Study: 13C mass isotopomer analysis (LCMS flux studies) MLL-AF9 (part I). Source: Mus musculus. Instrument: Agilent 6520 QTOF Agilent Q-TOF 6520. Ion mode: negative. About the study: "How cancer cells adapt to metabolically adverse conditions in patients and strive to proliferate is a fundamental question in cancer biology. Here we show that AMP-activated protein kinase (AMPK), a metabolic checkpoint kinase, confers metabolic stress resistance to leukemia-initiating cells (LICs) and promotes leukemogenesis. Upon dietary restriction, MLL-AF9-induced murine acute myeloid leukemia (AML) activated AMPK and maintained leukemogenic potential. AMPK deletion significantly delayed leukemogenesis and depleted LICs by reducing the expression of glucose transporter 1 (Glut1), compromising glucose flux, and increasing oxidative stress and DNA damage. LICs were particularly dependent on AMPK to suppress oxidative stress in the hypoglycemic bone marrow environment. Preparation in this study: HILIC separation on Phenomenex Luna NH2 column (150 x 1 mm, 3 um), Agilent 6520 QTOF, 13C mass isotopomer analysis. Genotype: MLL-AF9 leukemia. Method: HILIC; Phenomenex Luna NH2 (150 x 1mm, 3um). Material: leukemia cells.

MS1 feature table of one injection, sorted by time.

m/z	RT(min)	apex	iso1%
610.486	6.49	3.4e3	50
852.499	6.50	2.1e3	-
391.288	6.50	1.9e3	-
824.486	6.50	1.4e3	-
131.054	6.52	4.3e3	-
702.556	6.52	1.3e3	-
443.235	6.54	1.5e3	-
826.546	6.57	2.2e3	-
128.035	6.59	3.4e3	-
277.119	6.60	2.9e3	-
417.320	6.62	3.0e3	-
270.083	6.62	1.3e3	-
845.566	6.64	3.0e3	-
390.170	6.64	1.7e3	-
943.510	6.65	1.9e3	55
852.516	6.65	1.7e3	-
305.048	6.67	4.2e3	-
743.537	6.70	3.6e3	-
345.102	6.70	2.0e3	-
889.568	6.72	1.5e3	-
796.538	6.74	3.7e3	-
172.097	6.75	4.4e3	-
827.555	6.75	1.5e3	-
599.231	6.77	5.3e3	-
850.495	6.79	2.6e3	-
321.077	6.79	2.5e3	-
389.305	6.79	2.2e3	29
146.081	6.79	1.6e3	-
852.500	6.80	2.2e3	-
525.142	6.80	1.7e3	-
424.790	6.80	1.4e3	-
847.608	6.80	1.3e3	-
600.233	6.82	3.1e3	-
741.534	6.82	2.3e3	-
359.116	6.85	3.0e3	-
235.107	6.85	2.6e3	-
227.200	6.85	1.5e3	-
235.180	6.87	3.2e3	-
121.029	6.87	2.4e3	-
822.569	6.87	1.7e3	45
851.501	6.87	1.5e3	-
158.083	6.87	1.4e3	-
479.173	6.89	2.7e3	-
172.957	6.89	1.7e3	-
406.158	6.90	5.8e3	44
762.519	6.90	2.1e3	-
265.120	6.90	1.7e3	-
327.134	6.92	1.5e3	-
271.152	6.92	1.4e3	-
197.080	6.92	1.3e3	-
207.068	6.94	4.0e3	-
289.058	6.94	2.0e3	-
129.090	6.94	1.4e3	-
590.480	6.94	1.4e3	-
391.287	6.95	1.7e3	-
271.099	6.97	3.6e3	-
323.070	6.97	1.4e3	-
177.023	6.99	4.6e3	-
844.587	6.99	2.7e3	-
601.231	6.99	1.4e3	-
660.555	6.99	1.3e3	-
845.578	7.02	2.5e3	-
390.826	7.02	1.4e3	-
345.105	7.04	2.1e3	-
838.547	7.04	1.9e3	-
286.100	7.04	1.6e3	-
751.549	7.04	1.6e3	-
466.171	7.07	3.1e3	-
395.274	7.07	1.5e3	-
800.536	7.07	1.4e3	-
763.554	7.07	1.2e3	-
693.324	7.09	3.2e3	48
293.154	7.10	2.0e3	-
827.569	7.10	1.4e3	-
241.118	7.12	3.7e3	-
201.123	7.12	1.8e3	-
317.118	7.14	1.3e3	-
761.566	7.19	1.3e3	-
168.039	7.22	2.0e3	-
214.144	7.24	2.2e3	-
832.519	7.24	1.5e3	-
196.027	7.25	2.3e3	-
754.543	7.25	1.9e3	-
390.822	7.25	1.3e3	-
855.556	7.27	2.6e3	-
846.616	7.27	2.1e3	-
445.130	7.27	2.0e3	-
265.118	7.29	1.9e3	-
439.069	7.29	1.4e3	-
502.100	7.29	1.4e3	-
805.984	7.30	4.2e3	-
536.503	7.30	3.1e3	-
243.083	7.30	2.7e3	-
407.155	7.30	1.5e3	-
383.107	7.32	2.8e3	-
221.092	7.34	2.3e3	-
807.505	7.34	2.2e3	-
183.962	7.34	2.1e3	-
848.631	7.34	1.3e3	-
856.561	7.34	1.3e3	-
907.584	7.35	5.7e3	-
653.117	7.35	2.2e3	-
788.532	7.35	1.3e3	-
558.464	7.37	4.7e3	-
528.107	7.39	1.6e3	-
778.137	7.39	1.5e3	-
806.502	7.40	4.1e3	-
1006.584	7.40	3.1e3	59
271.094	7.40	3.0e3	-
666.597	7.40	2.4e3	-
445.133	7.40	1.7e3	-
465.159	7.42	3.6e3	-
285.099	7.42	3.4e3	-
638.209	7.42	2.2e3	53
751.551	7.42	1.9e3	-
127.007	7.42	1.7e3	-
502.089	7.42	1.5e3	-
648.501	7.42	1.2e3	-
506.123	7.44	3.2e3	-
560.471	7.44	2.7e3	-
537.506	7.44	1.3e3	-
756.153	7.45	4.1e3	-
523.030	7.45	1.7e3	-
838.542	7.45	1.7e3	-
286.977	7.47	4.1e3	-
881.168	7.47	3.0e3	32
374.035	7.47	2.8e3	-
1131.599	7.47	2.0e3	60
847.543	7.47	1.6e3	-
874.095	7.49	5.9e3	31
908.588	7.49	3.5e3	-
771.063	7.49	3.0e3	-
537.005	7.49	2.1e3	-
597.528	7.50	4.4e3	-
896.074	7.50	2.0e3	-
999.111	7.50	1.9e3	-
1021.094	7.50	1.4e3	-
852.596	7.50	1.4e3	-
1124.121	7.50	1.3e3	-
773.060	7.50	1.2e3	-
465.164	7.52	3.8e3	-
646.046	7.52	2.1e3	-
1006.184	7.52	1.8e3	-
543.016	7.52	1.6e3	-
748.530	7.52	1.5e3	-
633.141	7.52	1.4e3	-
1131.198	7.52	1.3e3	-
417.998	7.55	1.4e3	-
647.466	7.55	1.3e3	-
79.957	7.57	4.9e3	-
231.133	7.57	2.1e3	-
829.566	7.57	1.6e3	-
559.467	7.59	1.7e3	-
611.487	7.59	1.3e3	-
891.592	7.62	4.9e3	53
826.592	7.62	4.7e3	-
815.558	7.62	1.8e3	-
181.965	7.64	4.9e3	-
841.574	7.64	3.2e3	-
675.477	7.64	2.7e3	-
867.588	7.64	1.3e3	-
917.605	7.65	1.4e3	-
620.463	7.65	1.4e3	-
679.463	7.67	1.8e3	-
755.540	7.67	1.7e3	-
868.598	7.67	1.5e3	-
171.139	7.67	1.5e3	-
578.494	7.69	1.3e3	-
806.521	7.70	3.0e3	-
768.536	7.72	1.9e3	-
788.528	7.72	1.6e3	-
713.187	7.72	1.3e3	-
578.499	7.74	1.3e3	-
227.105	7.75	1.3e3	-
800.548	7.77	1.5e3	-
132.011	7.79	2.5e3	-
345.092	7.79	2.1e3	-
258.920	7.79	1.8e3	-
767.534	7.79	1.8e3	-
293.075	7.80	2.0e3	-
187.107	7.82	4.2e3	12
827.595	7.82	2.9e3	-
873.450	7.84	2.6e3	44
853.596	7.84	1.6e3	-
864.563	7.85	3.4e3	-
838.551	7.85	1.9e3	-
443.232	7.85	1.7e3	-
502.105	7.85	1.6e3	-
465.154	7.87	2.7e3	43
806.540	7.89	2.9e3	-
327.031	7.89	2.8e3	-
844.590	7.90	2.5e3	-
633.495	7.90	1.3e3	-
261.058	7.92	1.5e3	-
957.971	7.94	5.4e3	22
966.999	7.94	3.5e3	-
727.993	7.94	3.5e3	-
855.981	7.94	3.0e3	-
846.636	7.94	2.3e3	-
720.492	7.94	1.5e3	-
